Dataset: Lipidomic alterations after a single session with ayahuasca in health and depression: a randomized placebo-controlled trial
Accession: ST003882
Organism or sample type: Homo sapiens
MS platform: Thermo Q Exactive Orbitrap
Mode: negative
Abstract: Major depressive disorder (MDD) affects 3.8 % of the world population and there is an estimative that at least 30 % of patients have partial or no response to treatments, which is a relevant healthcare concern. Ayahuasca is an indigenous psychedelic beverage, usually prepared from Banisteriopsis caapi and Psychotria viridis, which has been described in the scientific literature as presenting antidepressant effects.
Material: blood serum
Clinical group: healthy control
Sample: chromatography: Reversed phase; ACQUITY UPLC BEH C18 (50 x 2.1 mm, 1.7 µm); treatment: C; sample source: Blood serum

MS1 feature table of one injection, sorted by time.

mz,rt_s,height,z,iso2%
428.9152,577,1.1e5,-,-
305.1609,577,9.0e4,-,-
217.0139,577,4.0e5,-,-
209.0671,577,1.5e5,-,-
448.9974,577,1.3e5,-,-
141.0920,577,1.1e5,-,-
141.0243,577,1.0e5,-,-
301.9808,577,8.2e4,-,-
545.0150,578,1.5e5,-,-
445.2439,578,1.2e5,-,-
313.9311,579,2.8e5,-,-
846.6224,579,1.5e5,-,-
217.0170,579,1.5e5,-,-
358.9462,579,1.3e5,-,-
209.9341,579,1.2e5,-,-
347.1712,579,1.2e5,-,-
459.2603,579,1.1e5,-,-
461.2402,579,1.1e5,-,-
677.2903,579,9.1e4,-,-
403.2702,579,9.0e4,-,-
137.0275,580,4.2e5,-,-
471.2805,580,1.5e5,-,-
411.3480,580,9.3e4,-,-
235.9536,580,2.6e5,-,-
141.0112,580,2.4e5,-,-
234.1580,580,1.8e5,-,-
122.0329,580,1.2e5,-,-
182.9886,580,1.1e5,-,-
336.9520,581,1.4e5,-,-
336.9098,581,1.2e5,-,-
186.1137,581,1.2e5,-,-
245.9971,581,1.0e5,-,-
331.1760,581,1.0e5,-,-
873.7047,581,9.1e4,-,-
255.9488,582,1.4e5,-,-
227.0923,582,1.3e5,-,-
568.3534,583,1.7e5,-,-
441.0182,583,1.7e5,-,-
134.8652,583,1.5e5,-,-
532.9816,583,1.1e5,-,-
353.3425,583,2.4e5,-,-
301.0106,583,1.4e5,-,-
844.6070,583,1.4e5,-,-
734.5532,583,1.3e5,-,-
371.1711,583,1.1e5,-,-
285.1345,583,8.7e4,-,-
121.9441,584,2.5e5,-,-
669.2597,584,1.2e5,-,-
363.0427,584,1.2e5,-,-
229.1080,585,1.6e5,-,-
173.0819,585,1.3e5,-,-
278.0008,585,1.3e5,-,-
459.2604,585,1.3e5,-,-
187.1340,585,1.2e5,-,-
293.8915,585,1.1e5,-,-
313.2384,585,1.0e5,-,-
733.5507,585,2.5e5,-,-
174.9924,585,1.3e5,-,-
364.8892,585,1.3e5,-,-
245.1030,585,1.2e5,-,-
169.0170,585,1.1e5,-,-
644.3575,585,1.1e5,-,-
157.0506,586,1.4e5,-,-
194.9280,586,1.2e5,-,-
148.9701,586,1.2e5,-,-
169.9288,587,3.5e5,-,-
603.3061,587,1.7e5,-,-
403.1972,587,1.3e5,-,-
245.9971,587,1.1e5,-,-
345.2283,587,1.0e5,-,-
389.2179,587,1.0e5,-,-
688.3127,587,9.0e4,-,-
429.2129,587,8.5e4,-,-
217.0201,587,8.3e4,-,-
363.2026,587,7.7e4,-,-
137.0274,588,3.7e5,-,-
252.9787,588,1.7e5,-,-
216.9890,588,1.6e5,-,-
259.1189,588,1.4e5,-,-
509.3156,588,1.3e5,-,-
224.0232,588,9.1e4,-,-
359.2074,588,9.0e4,-,-
217.0902,588,1.5e5,-,-
200.1738,588,1.4e5,-,-
141.0625,588,1.2e5,-,-
543.2300,588,1.2e5,-,-
209.0043,588,1.1e5,-,-
311.9018,588,9.3e4,-,-
113.0608,589,1.3e5,-,-
203.9827,590,1.6e5,-,-
180.0667,590,1.6e5,-,-
315.9274,590,1.4e5,-,-
126.9872,590,1.2e5,-,-
285.2707,590,1.2e5,-,-
221.9995,590,1.2e5,-,-
403.2337,590,1.0e5,-,-
229.1442,590,7.8e4,-,-
378.9852,590,1.3e5,-,-
155.1078,590,1.1e5,-,-
163.0401,590,1.1e5,-,-
